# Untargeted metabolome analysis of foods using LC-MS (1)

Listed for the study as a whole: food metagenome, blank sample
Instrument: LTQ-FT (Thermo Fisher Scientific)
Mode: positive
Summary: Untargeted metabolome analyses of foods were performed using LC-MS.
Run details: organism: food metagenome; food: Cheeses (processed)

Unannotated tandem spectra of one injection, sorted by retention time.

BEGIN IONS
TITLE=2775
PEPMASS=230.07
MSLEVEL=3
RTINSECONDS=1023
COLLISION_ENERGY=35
70.0109 6
116.0103 5
132.9974 31
212.1389 11
213.1585 100
END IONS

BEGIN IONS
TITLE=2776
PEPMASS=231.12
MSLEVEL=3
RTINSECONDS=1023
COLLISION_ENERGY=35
70.0160 3
70.9824 3
132.9992 16
134.0950 14
168.1429 2
212.9265 11
214.1569 100
END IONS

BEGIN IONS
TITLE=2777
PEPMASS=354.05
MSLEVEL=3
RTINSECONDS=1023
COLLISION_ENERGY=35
111.6993 2
141.0272 3
196.9081 7
207.1976 3
225.0431 100
271.2301 3
326.1308 28
END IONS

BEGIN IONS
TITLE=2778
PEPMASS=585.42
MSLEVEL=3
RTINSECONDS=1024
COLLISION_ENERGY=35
197.2461 10
214.1454 15
244.0873 13
325.3125 6
342.1062 18
347.2893 20
357.7759 14
408.1761 11
411.2766 12
423.2887 7
426.2931 6
438.3049 24
439.1785 12
454.2474 55
455.2647 11
456.7721 12
471.1838 9
472.4709 96
473.4905 9
484.1669 19
484.7976 20
493.0543 10
539.4898 19
556.7635 16
557.5291 17
567.4387 42
568.5182 100
569.5311 12
END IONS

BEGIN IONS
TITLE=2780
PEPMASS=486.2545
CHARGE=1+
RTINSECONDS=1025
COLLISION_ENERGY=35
183.1028 3
211.0089 9
226.1146 6
241.0560 19
258.1233 80
259.1406 62
276.1553 45
321.2872 4
339.2535 18
356.1044 3
357.2344 2
371.3496 2
373.3217 100
383.2952 4
399.3070 3
451.3421 2
468.3054 18
469.2315 3
END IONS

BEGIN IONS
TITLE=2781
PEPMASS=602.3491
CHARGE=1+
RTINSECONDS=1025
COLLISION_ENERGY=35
226.1005 31
244.0662 55
310.1447 15
325.2893 25
326.0444 13
339.2416 12
342.3403 34
343.3182 26
357.1796 29
358.1607 15
375.2931 52
411.2631 25
426.2842 24
435.3329 32
436.2300 39
443.3865 29
453.3375 61
454.3503 59
456.1752 25
471.2946 88
474.2581 43
489.3126 54
539.2630 19
556.5018 29
566.5094 32
567.4448 24
584.3995 87
585.4827 100
END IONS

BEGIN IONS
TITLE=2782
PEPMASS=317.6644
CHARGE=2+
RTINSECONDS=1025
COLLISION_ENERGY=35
150.0160 2
201.1063 19
229.0580 47
270.7093 4
294.6825 14
295.2857 3
300.1271 3
308.9141 61
374.5345 4
406.2727 100
485.4533 12
END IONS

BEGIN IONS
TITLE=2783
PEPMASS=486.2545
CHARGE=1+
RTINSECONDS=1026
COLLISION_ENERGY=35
182.9901 4
211.1069 15
212.1052 4
213.0444 5
226.1365 4
240.0418 2
241.1226 23
242.0967 6
258.0725 100
259.1936 91
260.2293 17
276.0724 54
277.2513 14
322.2552 2
339.3350 9
340.2785 8
356.3109 2
373.2324 93
374.3285 61
399.8983 4
417.3289 2
452.2863 3
468.2527 12
469.3271 22
470.3315 5
END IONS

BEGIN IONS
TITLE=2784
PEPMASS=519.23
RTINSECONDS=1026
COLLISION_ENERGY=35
197.0883 8
224.9898 22
240.9021 16
242.7588 5
259.1277 54
260.0487 4
277.0964 42
326.3207 7
336.1357 8
354.1468 100
372.1891 21
390.3767 6
401.0623 7
421.0331 3
465.2712 18
483.2998 22
501.1215 26
501.7429 7
END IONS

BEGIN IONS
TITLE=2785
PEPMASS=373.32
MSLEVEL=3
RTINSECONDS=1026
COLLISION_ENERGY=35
226.0337 100
276.0948 13
286.2708 4
337.2784 3
355.2274 14
356.1984 59
END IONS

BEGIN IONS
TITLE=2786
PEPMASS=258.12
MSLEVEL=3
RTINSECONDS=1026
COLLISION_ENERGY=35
68.4057 4
83.0146 20
129.0672 45
212.1984 100
240.1162 81
241.0674 2
END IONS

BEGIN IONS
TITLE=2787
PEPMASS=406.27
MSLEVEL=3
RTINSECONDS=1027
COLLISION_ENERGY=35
129.1030 3
222.0524 5
239.1830 18
240.1780 25
243.0385 6
257.2901 16
260.1132 100
261.1670 78
278.1414 82
371.3535 6
372.5124 3
388.4492 9
389.3285 24
END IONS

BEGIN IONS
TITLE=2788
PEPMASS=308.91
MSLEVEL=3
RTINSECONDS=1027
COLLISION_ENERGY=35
129.0012 3
129.9644 8
195.2462 7
201.1926 2
228.1769 6
229.2093 53
239.5687 13
246.7436 11
261.8202 100
285.7612 60
290.6547 8
292.7493 46
300.2012 49
301.3724 4
303.8779 17
END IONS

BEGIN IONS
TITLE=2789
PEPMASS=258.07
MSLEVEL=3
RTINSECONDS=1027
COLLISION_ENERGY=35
82.9495 11
127.9026 2
129.0448 43
212.0690 100
240.1205 76
END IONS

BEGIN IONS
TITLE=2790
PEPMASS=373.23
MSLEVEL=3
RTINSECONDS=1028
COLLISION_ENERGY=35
225.9766 92
276.1390 31
356.1899 100
END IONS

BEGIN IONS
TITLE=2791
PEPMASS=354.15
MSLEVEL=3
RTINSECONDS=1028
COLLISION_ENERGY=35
197.0385 33
207.0723 4
225.0031 100
291.4858 3
308.4081 4
326.0910 26
336.6771 8
END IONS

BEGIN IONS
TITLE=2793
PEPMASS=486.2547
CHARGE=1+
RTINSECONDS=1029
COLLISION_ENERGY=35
182.9749 3
195.1247 3
211.0936 11
212.7695 4
222.9978 2
226.0900 5
241.0972 14
258.1307 76
259.0898 54
276.1025 39
321.2885 4
339.1935 13
355.0492 3
356.2840 2
357.3126 4
373.1935 100
440.3764 2
451.3736 3
468.2651 24
469.3517 7
END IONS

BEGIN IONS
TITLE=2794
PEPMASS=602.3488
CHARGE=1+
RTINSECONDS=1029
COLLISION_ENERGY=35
226.2796 17
243.1578 18
244.1360 75
261.1831 18
297.2656 15
324.3401 17
325.2618 27
326.2150 16
339.2723 20
343.2200 47
357.1590 26
358.2076 25
375.1940 50
435.2815 15
436.2652 32
439.0870 15
443.3688 18
453.2309 69
454.3150 69
456.3798 22
471.3420 76
474.3262 25
489.3906 40
556.3212 23
566.3597 24
567.3722 31
584.4014 95
585.4333 100
END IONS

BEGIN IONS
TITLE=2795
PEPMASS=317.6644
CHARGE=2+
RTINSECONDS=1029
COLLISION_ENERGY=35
150.0502 4
201.1593 25
229.0702 43
260.1771 3
270.9114 4
285.8123 2
294.6021 14
300.0416 4
308.8563 72
406.2677 100
467.4783 3
485.3907 12
END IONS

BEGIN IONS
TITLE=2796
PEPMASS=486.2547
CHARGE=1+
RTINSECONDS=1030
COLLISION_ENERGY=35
195.0308 3
211.0461 13
212.1317 3
213.2086 2
223.0507 2
226.2108 6
240.1900 2
241.0905 21
242.1225 3
258.1206 97
259.0771 88
260.1741 12
276.1099 48
277.1156 11
321.2205 6
339.2452 11
340.2350 5
356.3412 4
357.3069 5
373.2193 100
374.2138 32
383.1432 2
399.2574 2
451.1612 2
468.2844 17
469.3411 16
470.3537 2
END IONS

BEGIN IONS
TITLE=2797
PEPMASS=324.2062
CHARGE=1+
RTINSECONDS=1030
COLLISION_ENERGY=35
268.1645 100
END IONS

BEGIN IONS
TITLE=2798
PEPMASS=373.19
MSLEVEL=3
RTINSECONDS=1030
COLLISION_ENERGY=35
115.1978 3
198.1036 7
226.1158 100
258.2033 4
259.2337 7
276.2047 11
286.3940 3
355.2859 9
356.2865 58
END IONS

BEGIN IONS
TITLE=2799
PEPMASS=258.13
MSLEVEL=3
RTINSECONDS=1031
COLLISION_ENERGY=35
82.9747 25
129.0390 60
212.1705 94
240.2526 100
END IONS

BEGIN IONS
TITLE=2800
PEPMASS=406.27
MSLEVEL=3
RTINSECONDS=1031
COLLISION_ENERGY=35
215.0224 5
222.0053 6
239.3062 17
240.1550 23
243.0653 11
257.1381 10
260.0973 99
261.0905 88
278.1559 100
371.3004 7
372.2614 3
388.7768 13
389.3965 19
END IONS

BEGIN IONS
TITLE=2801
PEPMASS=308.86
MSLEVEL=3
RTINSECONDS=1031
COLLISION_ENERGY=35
128.9316 34
147.0659 6
155.0323 4
169.2404 9
189.5220 23
201.2038 23
229.0354 61
234.7001 4
242.2395 12
246.2388 7
261.5956 15
262.3565 6
266.3975 2
267.4843 3
275.6487 3
278.1070 16
284.9008 19
285.9259 60
294.7894 17
297.3133 4
300.1397 100
END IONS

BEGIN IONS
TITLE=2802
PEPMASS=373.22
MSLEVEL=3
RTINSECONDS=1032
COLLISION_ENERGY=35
226.1398 100
258.1618 5
276.1604 9
355.4303 10
356.2005 45
END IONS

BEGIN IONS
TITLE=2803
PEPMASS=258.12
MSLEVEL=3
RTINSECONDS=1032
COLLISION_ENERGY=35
82.9883 12
129.0253 40
147.9052 2
196.1826 2
212.1432 70
240.1545 100
END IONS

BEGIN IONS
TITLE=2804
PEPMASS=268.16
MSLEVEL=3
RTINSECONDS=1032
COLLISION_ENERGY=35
212.0387 100
252.1064 7
END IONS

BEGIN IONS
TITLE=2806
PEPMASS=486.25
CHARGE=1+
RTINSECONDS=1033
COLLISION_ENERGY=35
182.9046 2
210.9900 8
226.1341 6
241.1058 17
258.1499 83
259.1084 53
276.1841 45
321.2514 6
339.2982 11
356.4377 3
371.3495 4
373.2943 100
440.4357 2
468.2462 16
469.2292 7
END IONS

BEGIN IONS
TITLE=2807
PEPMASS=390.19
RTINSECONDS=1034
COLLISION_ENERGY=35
148.0406 14
225.0113 4
243.1010 10
354.1656 11
372.0960 100
380.9081 3
END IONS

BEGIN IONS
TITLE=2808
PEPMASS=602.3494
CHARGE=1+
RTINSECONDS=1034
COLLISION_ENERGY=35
226.0835 26
227.0245 10
243.0719 13
244.0615 50
294.1156 8
297.3457 12
325.2798 34
339.3753 16
341.3440 12
343.0948 42
354.1957 12
357.2357 10
375.2870 59
426.1585 11
426.9415 9
436.2955 15
443.2614 30
453.3781 40
454.4763 58
456.2968 18
471.3112 62
474.5088 13
484.4011 21
489.3692 47
556.4684 12
567.4350 16
584.3190 59
585.3725 100
END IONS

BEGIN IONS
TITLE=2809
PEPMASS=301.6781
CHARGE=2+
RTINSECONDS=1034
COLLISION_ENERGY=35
131.9665 4
228.1768 3
269.9169 6
278.5437 9
283.9835 9
292.9631 100
342.3845 3
375.1866 6
471.3556 47
585.4625 3
END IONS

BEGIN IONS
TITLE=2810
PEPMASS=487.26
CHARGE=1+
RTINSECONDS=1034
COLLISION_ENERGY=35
183.1092 5
211.1053 9
213.1450 3
226.1764 7
241.0446 16
242.1110 2
258.1328 79
259.0494 93
260.1385 16
276.1105 52
277.1494 18
321.2097 7
322.0869 3
339.1702 16
340.1491 7
355.2964 4
356.3569 4
373.3019 100
374.2920 34
399.3089 2
440.3621 2
443.1673 2
451.4095 3
468.2952 19
469.3582 16
470.4394 5
END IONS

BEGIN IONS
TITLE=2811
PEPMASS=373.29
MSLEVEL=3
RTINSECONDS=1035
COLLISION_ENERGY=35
198.0694 7
226.1251 100
244.1272 2
258.2353 6
276.1323 13
327.4342 3
355.1109 7
356.3046 39
END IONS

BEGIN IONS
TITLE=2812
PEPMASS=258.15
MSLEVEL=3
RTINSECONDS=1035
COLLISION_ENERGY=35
83.0044 17
113.0479 4
129.0311 40
147.8043 5
212.1323 73
240.0779 100
END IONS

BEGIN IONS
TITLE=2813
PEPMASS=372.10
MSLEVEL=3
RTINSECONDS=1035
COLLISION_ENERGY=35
130.0052 7
148.0222 73
197.0808 5
224.9123 46
308.1470 2
326.0118 7
354.0555 100
END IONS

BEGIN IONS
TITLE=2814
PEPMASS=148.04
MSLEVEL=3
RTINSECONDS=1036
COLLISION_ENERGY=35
83.8681 2
101.9382 12
129.8853 100
130.8636 3
END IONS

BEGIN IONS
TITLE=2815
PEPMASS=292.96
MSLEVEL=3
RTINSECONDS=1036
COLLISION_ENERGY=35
261.1656 22
269.6100 26
270.2387 46
275.1430 16
278.5728 11
284.0179 100
284.8809 4
END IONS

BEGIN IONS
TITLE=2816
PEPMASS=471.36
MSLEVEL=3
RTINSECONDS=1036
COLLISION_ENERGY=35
213.1743 2
325.0496 3
327.1042 4
343.1458 6
408.3135 4
426.3844 3
435.4685 17
436.3887 37
443.1962 7
443.8033 3
453.3073 100
454.3181 56
END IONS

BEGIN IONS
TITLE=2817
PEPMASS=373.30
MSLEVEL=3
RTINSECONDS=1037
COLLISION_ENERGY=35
198.0302 5
226.1073 58
257.9252 10
276.1925 15
355.3953 6
356.3524 100
357.1812 18
END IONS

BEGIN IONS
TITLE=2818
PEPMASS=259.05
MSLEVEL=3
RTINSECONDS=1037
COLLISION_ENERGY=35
83.0041 2
119.4535 3
212.9005 8
241.1513 100
END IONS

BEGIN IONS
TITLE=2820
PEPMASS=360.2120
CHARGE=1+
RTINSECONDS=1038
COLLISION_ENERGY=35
147.9710 6
185.0439 15
213.0039 100
END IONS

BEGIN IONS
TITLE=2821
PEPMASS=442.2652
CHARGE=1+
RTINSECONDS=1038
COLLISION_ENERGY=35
230.1176 100
END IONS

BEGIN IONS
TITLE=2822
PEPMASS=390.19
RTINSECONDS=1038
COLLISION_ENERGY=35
147.9369 14
224.9746 7
243.0573 11
354.2080 12
372.1436 100
380.6744 2
END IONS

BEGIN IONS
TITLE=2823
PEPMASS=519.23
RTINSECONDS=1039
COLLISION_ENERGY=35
148.0381 4
197.0585 9
224.9331 28
241.1422 21
242.8963 5
259.1305 89
277.1558 73
326.1659 6
354.1060 100
372.2037 52
401.1630 3
455.2416 3
464.8202 3
483.1525 28
501.2106 89
510.5530 3
END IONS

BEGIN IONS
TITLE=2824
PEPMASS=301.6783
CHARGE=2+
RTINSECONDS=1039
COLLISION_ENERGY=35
132.0539 3
228.1237 3
261.1432 3
269.9243 4
278.7139 9
283.9114 12
292.9214 100
342.2950 2
375.1770 6
471.3079 46
585.5406 2
END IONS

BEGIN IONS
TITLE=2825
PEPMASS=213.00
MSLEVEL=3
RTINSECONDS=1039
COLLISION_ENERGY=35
184.9610 100
END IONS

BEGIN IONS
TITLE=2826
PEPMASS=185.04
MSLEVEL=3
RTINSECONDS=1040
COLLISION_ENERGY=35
71.8568 6
85.9605 100
100.0596 3
156.6144 14
END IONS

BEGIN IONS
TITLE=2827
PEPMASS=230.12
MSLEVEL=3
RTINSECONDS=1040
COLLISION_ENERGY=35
69.9346 7
115.8784 8
133.0162 28
212.1610 14
213.1431 100
END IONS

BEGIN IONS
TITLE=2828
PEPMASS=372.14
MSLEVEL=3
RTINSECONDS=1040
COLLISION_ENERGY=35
129.9200 2
147.3554 3
148.0272 100
196.9186 3
225.0780 40
326.0663 6
354.1611 62
END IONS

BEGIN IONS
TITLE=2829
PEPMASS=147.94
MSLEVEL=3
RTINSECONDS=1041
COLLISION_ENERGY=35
102.0639 37
129.9910 100
END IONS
